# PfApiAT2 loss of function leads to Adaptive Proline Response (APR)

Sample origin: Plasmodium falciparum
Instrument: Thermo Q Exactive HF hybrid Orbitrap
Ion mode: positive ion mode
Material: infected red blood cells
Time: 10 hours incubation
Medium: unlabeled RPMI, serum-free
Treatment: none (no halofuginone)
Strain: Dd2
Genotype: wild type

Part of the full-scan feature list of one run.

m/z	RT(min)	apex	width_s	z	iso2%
210.133	7.62	2.6e5	3	-	-
80.131	7.62	1.2e6	2	-	-
110.097	7.63	1.7e6	2	1	-
102.128	7.63	1.7e6	4	-	-
146.980	7.63	1.2e6	4	-	-
124.087	7.63	7.5e5	12	1	-
230.140	7.63	3.7e5	9	-	-
186.230	7.63	3.6e5	8	-	-
75.100	7.63	3.4e5	12	-	-
121.966	7.63	3.1e5	6	-	-
284.331	7.63	1.7e6	34	-	-
202.216	7.63	1.6e6	11	1	-
189.123	7.63	1.3e6	3	1	-
188.228	7.63	5.0e5	12	-	-
288.289	7.63	3.4e5	6	-	-
114.092	7.63	2.9e5	11	-	-
83.060	7.64	9.0e5	6	-	-
186.213	7.64	3.6e5	9	-	-
110.097	7.64	1.7e6	3	1	-
98.984	7.64	2.9e5	8	-	-
105.074	7.65	1.6e6	1	-	-
398.839	7.65	3.7e5	3	-	-
214.079	7.65	2.7e5	19	-	-
122.925	7.66	9.4e5	1	-	-
300.862	7.66	5.1e5	3	-	-
278.880	7.66	1.2e6	3	-	-
248.891	7.66	5.2e5	3	-	-
514.305	7.66	4.7e5	3	1	31
494.360	7.66	4.4e5	3	1	-
364.064	7.66	3.8e5	4	1	-
106.086	7.66	3.1e5	5	-	-
229.154	7.66	3.1e5	4	-	-
148.034	7.67	1.4e6	3	1	-
242.925	7.67	6.8e5	3	-	-
544.338	7.67	4.8e5	2	1	-
522.355	7.67	1.4e6	3	1	5
552.262	7.67	6.4e5	2	1	38
532.316	7.67	5.6e5	2	1	-
192.024	7.67	4.1e5	3	-	-
560.310	7.68	2.6e6	2	1	7
164.008	7.68	1.8e6	2	1	7
294.854	7.68	6.4e5	2	-	-
316.836	7.68	4.9e5	2	-	-
106.951	7.68	4.9e5	4	-	-
332.852	7.68	2.8e5	2	-	-
264.865	7.68	6.9e5	2	-	-
480.344	7.68	6.5e5	4	1	-
644.271	7.68	4.3e5	2	1	12
332.810	7.68	3.9e5	2	-	-
315.957	7.68	3.7e5	2	-	-
258.899	7.69	1.4e6	3	-	-
247.969	7.69	4.1e5	2	-	-
348.826	7.69	3.9e5	2	-	-
518.300	7.69	1.2e6	4	1	9
198.876	7.69	7.6e5	3	-	-
331.930	7.69	4.8e5	2	-	-
263.943	7.69	4.0e5	2	-	-
310.828	7.69	3.9e5	3	-	-
347.904	7.69	3.2e5	2	-	-
280.839	7.69	1.0e6	4	-	-
426.821	7.69	3.9e5	8	-	-
176.894	7.70	1.1e6	8	-	-
364.800	7.70	9.1e5	3	-	-
348.784	7.70	2.9e5	3	-	-
448.761	7.70	4.7e5	4	-	-
342.860	7.70	2.9e5	3	-	-
532.723	7.70	2.9e5	3	-	-
84.044	7.71	6.9e5	2	-	-
360.832	7.71	3.3e5	6	-	-
418.730	7.71	2.7e5	4	-	-
296.812	7.72	1.9e6	5	-	-
380.774	7.72	1.4e6	5	-	-
442.795	7.72	1.3e6	5	-	-
526.757	7.72	1.2e6	5	1	39
358.834	7.72	1.1e6	6	-	-
294.843	7.72	7.6e5	4	-	-
382.772	7.72	5.2e5	4	-	-
444.793	7.72	5.1e5	5	-	-
298.811	7.72	5.1e5	5	-	-
464.735	7.72	5.1e5	4	-	-
192.910	7.72	4.4e5	8	-	-
610.717	7.72	4.1e5	4	-	-
510.783	7.72	4.0e5	3	-	-
548.697	7.72	3.7e5	3	-	-
546.727	7.72	3.4e5	3	-	-
458.769	7.72	2.6e6	4	1	47
542.731	7.72	2.3e6	4	1	55
374.808	7.72	1.2e6	4	1	36
104.107	7.72	9.3e5	8	-	-
626.691	7.72	4.6e5	3	-	-
210.882	7.72	4.0e5	5	-	-
126.921	7.73	5.1e5	5	-	-
102.055	7.73	1.7e6	2	-	-
599.771	7.73	5.9e5	4	1	20
252.045	7.74	2.2e6	6	1	-
429.850	7.74	1.7e6	4	-	-
399.858	7.74	2.9e5	4	-	-
513.812	7.74	1.2e6	3	1	44
484.892	7.74	6.5e5	2	1	34
359.904	7.74	5.4e5	4	-	-
431.848	7.74	5.3e5	3	-	-
349.884	7.74	3.1e5	3	-	-
468.918	7.74	2.7e5	3	-	-
597.773	7.75	1.3e6	4	-	-
397.860	7.75	1.1e6	3	-	-
446.936	7.75	1.0e6	2	1	24
413.876	7.75	9.3e5	4	1	30
497.838	7.75	7.8e5	4	1	49
408.980	7.75	7.8e5	2	1	23
581.799	7.75	6.1e5	4	1	55
435.816	7.75	5.6e5	4	-	-
313.941	7.75	4.8e5	5	-	-
568.853	7.75	4.8e5	2	-	-
430.963	7.75	4.6e5	2	-	-
519.778	7.75	3.6e5	4	-	-
681.733	7.75	3.5e5	4	-	-
229.980	7.75	3.3e5	4	-	-
201.089	7.75	3.3e5	16	-	-
652.815	7.75	3.2e5	2	-	-
265.924	7.75	3.1e5	4	-	-
343.930	7.75	3.0e5	4	-	-
552.880	7.75	2.9e5	2	-	-
419.842	7.75	2.8e5	6	-	-
102.055	7.75	2.2e6	2	1	-
84.044	7.75	1.7e6	4	-	-
562.326	7.75	5.5e5	3	1	-
381.886	7.75	3.2e5	4	-	-
197.975	7.75	3.0e5	4	-	-
538.246	7.76	3.2e5	4	1	38
122.921	7.76	2.7e5	2	-	-
195.977	7.77	1.9e6	4	1	-
112.896	7.77	4.0e5	3	-	-
180.003	7.77	3.4e5	4	-	-
74.060	7.77	3.3e5	5	-	-
120.066	7.78	9.9e5	4	-	-
106.050	7.79	1.2e6	1	-	-
504.285	7.79	9.1e5	4	1	8
115.087	7.80	6.0e5	3	-	-
466.329	7.80	4.9e5	4	1	-
253.094	7.80	3.0e5	4	-	-
183.960	7.81	3.6e5	4	-	-
181.961	7.81	2.3e6	4	-	-
165.987	7.82	8.9e5	4	1	8
106.050	7.83	1.7e6	3	1	-
264.865	7.83	3.5e5	6	-	-
186.213	7.83	3.5e5	5	-	-
158.922	7.83	1.2e6	10	-	-
72.081	7.83	2.6e5	4	-	-
212.843	7.84	3.5e5	4	-	-
150.112	7.84	1.1e6	4	1	-
144.982	7.85	1.2e6	8	1	44
188.068	7.85	4.4e5	4	-	-
235.092	7.85	3.8e5	4	1	-
196.868	7.85	3.8e5	4	-	-
164.128	7.86	2.5e6	4	1	-
548.348	7.86	8.3e5	4	1	-
293.053	7.86	9.0e5	4	1	-
510.391	7.86	7.5e5	3	1	-
72.081	7.86	4.9e5	2	-	-
242.925	7.86	3.9e5	9	-	-
180.904	7.87	1.1e6	10	-	-
496.339	7.87	5.4e5	3	1	-
171.005	7.87	4.1e5	4	-	-
161.011	7.87	3.8e5	4	-	-
175.108	7.87	2.1e6	3	-	-
83.060	7.87	5.9e5	8	-	-
534.295	7.88	6.6e5	4	1	-
186.228	7.88	3.3e5	3	-	-
246.170	7.88	8.8e5	3	-	-
72.081	7.88	4.5e5	2	-	-
386.025	7.90	1.9e6	6	1	8
184.090	7.90	1.3e6	4	-	-
408.007	7.90	8.3e5	6	1	-
124.087	7.90	7.5e5	8	-	-
200.085	7.90	6.1e5	4	-	-
423.981	7.90	4.2e5	6	-	-
164.930	7.90	4.1e5	9	-	-
222.046	7.90	4.0e5	3	-	-
480.344	7.90	2.9e5	5	-	-
508.376	7.90	5.5e5	4	1	-
118.086	7.90	4.8e5	13	-	-
90.977	7.90	4.3e5	5	-	-
186.230	7.90	3.8e5	10	-	-
90.055	7.92	1.0e6	2	-	-
546.332	7.92	8.9e5	4	1	-
518.300	7.92	4.1e5	4	-	-
186.213	7.92	4.0e5	10	-	-
214.079	7.92	3.3e5	17	-	-
186.215	7.92	3.9e5	6	-	-
214.081	7.92	3.0e5	13	-	-
294.037	7.92	8.1e5	3	1	9
165.967	7.92	4.8e5	3	-	-
370.051	7.93	2.4e6	6	1	3
191.066	7.93	3.2e5	4	-	-
136.062	7.93	3.0e5	5	-	-
496.376	7.93	2.8e5	4	1	-
142.948	7.93	1.0e6	11	-	-
141.958	7.93	7.7e5	6	-	-
392.033	7.93	4.8e5	6	-	-
534.332	7.93	4.4e5	3	1	15
90.977	7.93	4.2e5	7	-	-
277.103	7.93	4.0e5	4	1	-
186.230	7.93	3.8e5	8	-	-
149.993	7.93	3.5e5	3	-	-
131.162	7.94	4.5e5	15	-	-
134.019	7.94	4.0e5	3	-	-
90.055	7.95	2.2e6	2	1	-
122.925	7.95	8.8e5	2	-	-
214.100	7.96	2.8e5	28	-	-
410.410	7.96	9.3e5	4	1	-
520.316	7.96	1.6e6	3	1	7
90.091	7.96	1.1e6	2	-	-
84.911	7.97	3.9e5	5	-	-
390.010	7.97	4.3e5	4	-	-
384.002	7.97	2.8e5	4	1	22
504.342	7.98	4.9e5	3	1	-
482.360	7.98	1.7e6	4	1	5
352.054	7.98	1.2e6	4	1	-
368.028	7.98	1.1e6	4	1	11
380.148	7.98	6.3e5	4	1	-
233.035	7.98	6.2e5	2	-	-
147.076	7.98	4.5e5	6	-	-
374.036	7.98	3.5e5	4	-	-
179.048	7.99	1.3e6	4	-	-
72.081	7.99	3.4e5	6	-	-
233.059	7.99	4.1e5	4	-	-
195.080	7.99	3.9e5	3	-	-
327.129	8.00	8.3e5	4	1	-
90.091	8.00	2.0e6	3	-	-
378.132	8.00	6.6e5	4	-	-
590.152	8.01	3.0e5	3	-	-
384.394	8.01	1.0e6	3	1	-
323.009	8.01	3.5e5	3	-	-
568.171	8.01	8.6e5	3	-	-
300.149	8.01	3.4e5	3	-	-
120.102	8.02	4.8e5	10	-	-
149.023	8.02	2.8e5	14	-	-
739.281	8.04	2.7e6	4	-	-
537.142	8.04	2.6e6	3	-	-
775.239	8.04	1.9e6	2	1	-
374.155	8.04	1.7e6	3	1	-
370.163	8.04	1.6e6	2	-	-
302.114	8.04	1.1e6	5	-	-
284.163	8.04	1.1e6	7	-	-
636.333	8.04	1.0e6	2	1	-
760.268	8.04	9.5e5	5	-	-
612.252	8.04	8.1e5	2	1	-
99.091	8.04	7.6e5	2	-	-
586.168	8.04	6.7e5	4	-	-
797.220	8.04	6.6e5	2	-	-
284.073	8.04	6.5e5	2	-	-
281.055	8.04	6.0e5	3	-	-
553.116	8.04	5.5e5	3	-	-
238.687	8.04	5.3e5	5	-	-
81.919	8.04	5.3e5	1	-	-
249.071	8.04	4.9e5	5	-	-
539.139	8.04	4.3e5	2	-	-
114.092	8.04	4.0e5	16	-	-
414.234	8.04	3.9e5	3	-	-
468.344	8.04	3.8e5	5	-	-
791.212	8.04	3.6e5	4	-	-
288.289	8.04	3.0e5	13	-	-
543.150	8.04	2.8e5	2	-	-
131.118	8.04	5.9e5	6	-	-
755.254	8.05	6.8e5	4	-	-
160.022	8.05	3.7e5	5	-	-
217.088	8.05	2.9e5	20	-	-
715.302	8.05	1.3e6	3	1	17
754.260	8.05	8.9e5	4	-	-
81.919	8.06	5.4e5	2	-	-
293.025	8.06	9.9e5	5	-	-
531.123	8.06	9.4e5	3	-	-
242.113	8.06	5.7e5	2	-	-
509.272	8.06	3.5e5	4	-	-
239.082	8.07	7.6e5	3	-	-
740.283	8.07	6.8e5	3	-	-
380.147	8.07	2.9e5	1	-	-
239.089	8.07	1.9e6	5	-	-
371.158	8.07	8.4e5	3	-	-
177.087	8.07	5.4e5	4	-	-
152.036	8.07	3.5e5	5	-	-
759.265	8.08	2.7e6	5	-	-
99.091	8.08	7.8e5	2	-	-
104.071	8.08	6.4e5	10	-	-
239.528	8.08	5.6e5	4	-	-
207.097	8.08	2.9e5	4	-	-
469.196	8.08	1.3e6	3	-	-
76.039	8.08	1.0e6	4	-	-
87.055	8.08	8.2e5	5	-	-
483.211	8.08	7.9e5	3	-	-
761.263	8.08	5.1e5	4	-	-
781.247	8.09	4.8e5	2	-	-
116.034	8.10	6.7e5	6	-	-
538.146	8.10	4.7e5	3	-	-
553.116	8.10	4.3e5	3	-	-
272.160	8.10	3.9e5	3	-	-
351.056	8.10	2.9e5	7	-	-
134.117	8.10	2.5e6	3	1	-
134.045	8.10	1.0e6	2	-	-
106.086	8.10	6.7e5	4	-	-
543.150	8.10	4.4e5	3	-	-
559.123	8.11	4.9e5	3	-	-
155.042	8.11	1.5e6	5	-	-
104.107	8.11	1.1e6	1	-	-
343.160	8.11	7.1e5	3	-	-
177.024	8.11	6.6e5	3	-	-
575.097	8.11	2.9e5	2	-	-
142.948	8.12	7.3e5	16	-	-
186.212	8.12	3.3e5	3	-	-
315.017	8.12	2.4e6	2	1	16
84.081	8.12	9.8e5	4	1	-
192.998	8.12	3.4e5	3	-	-
180.904	8.12	2.7e5	6	-	-
356.363	8.13	5.9e5	4	-	-
171.016	8.13	5.4e5	3	-	-
174.050	8.13	4.8e5	3	-	-
152.068	8.13	3.6e5	3	-	-
232.154	8.14	1.3e6	4	1	-
291.035	8.14	4.4e5	3	-	-
88.039	8.14	4.4e5	7	-	-
118.065	8.14	8.5e5	49	-	-
269.053	8.14	8.4e5	3	1	-
275.061	8.14	6.6e5	3	1	-
90.977	8.14	3.7e5	18	-	-
302.134	8.15	9.6e5	3	1	-
246.144	8.15	3.3e5	3	-	-
116.071	8.15	1.0e6	2	-	-
284.100	8.16	3.4e5	3	-	-
230.113	8.17	9.4e5	3	-	-
289.076	8.17	8.0e5	4	1	-
123.081	8.17	4.6e5	7	-	-
305.050	8.18	4.8e5	3	1	-
268.069	8.18	2.5e6	3	1	7
88.039	8.18	5.1e5	8	-	-
101.071	8.18	4.6e5	5	-	-
246.110	8.18	4.1e5	3	-	-
335.111	8.18	3.0e5	3	-	-
297.155	8.18	2.8e5	3	-	-
151.048	8.18	1.3e6	4	-	-
152.032	8.18	1.2e6	3	1	-
252.095	8.18	9.3e5	4	1	-
84.044	8.18	6.9e5	4	-	-
167.021	8.18	4.6e5	4	-	-
227.063	8.18	3.7e5	4	-	-
191.040	8.19	9.7e5	4	-	-
316.150	8.19	9.6e5	3	1	-
207.014	8.19	5.9e5	4	-	-
149.023	8.19	3.0e5	17	-	-
187.071	8.19	2.9e5	4	-	-
205.082	8.20	1.6e6	5	1	-
290.134	8.20	3.2e5	4	-	-
158.154	8.20	2.9e5	16	-	-
134.045	8.20	1.8e6	8	1	-
70.065	8.20	9.3e5	3	-	-
70.065	8.21	1.0e6	1	-	-
186.213	8.21	3.9e5	8	-	-
332.075	8.22	3.9e5	7	-	-
163.133	8.22	1.3e6	30	-	-
83.060	8.22	4.5e5	4	-	-
273.206	8.23	3.1e5	4	-	-
214.079	8.23	3.2e5	11	-	-
212.074	8.24	3.0e5	35	-	-
127.050	8.24	4.4e5	6	-	-
214.100	8.25	3.0e5	15	-	-
271.090	8.25	7.4e5	4	-	-
160.034	8.25	5.3e5	3	-	-
83.060	8.25	4.2e5	2	-	-
138.052	8.26	4.3e5	3	-	-
227.102	8.26	3.5e5	4	-	-
165.113	8.27	8.2e5	12	-	-
146.980	8.27	5.8e5	16	-	-
186.212	8.27	4.4e5	1	-	-
217.107	8.27	3.5e5	16	-	-
146.165	8.28	1.3e6	16	-	-
147.076	8.28	1.1e6	2	-	-
385.128	8.28	1.0e6	4	-	-
118.086	8.28	8.1e5	12	-	-
123.081	8.28	4.9e5	2	-	-
124.091	8.28	2.7e5	3	-	-
192.123	8.28	2.6e5	3	-	-
164.930	8.29	3.1e5	16	-	-
206.140	8.29	2.1e6	9	-	-
83.060	8.30	4.1e5	3	-	-
125.084	8.30	5.8e5	9	-	-
249.166	8.30	5.5e5	8	-	-
186.230	8.30	4.1e5	15	-	-
234.108	8.30	2.7e5	4	-	-
249.173	8.31	1.6e6	9	-	-
186.213	8.31	4.8e5	9	-	-
148.097	8.31	3.2e5	5	-	-
214.080	8.31	3.1e5	15	-	-
182.985	8.32	1.7e6	18	-	-
247.179	8.32	1.5e6	9	-	-
159.969	8.32	6.4e5	18	-	-
247.145	8.32	3.3e5	8	-	-
247.045	8.32	3.1e5	3	-	-
141.958	8.33	1.6e6	35	-	-
225.063	8.33	1.4e6	3	-	-
186.112	8.33	7.4e5	4	-	-
247.155	8.34	1.2e6	9	-	-
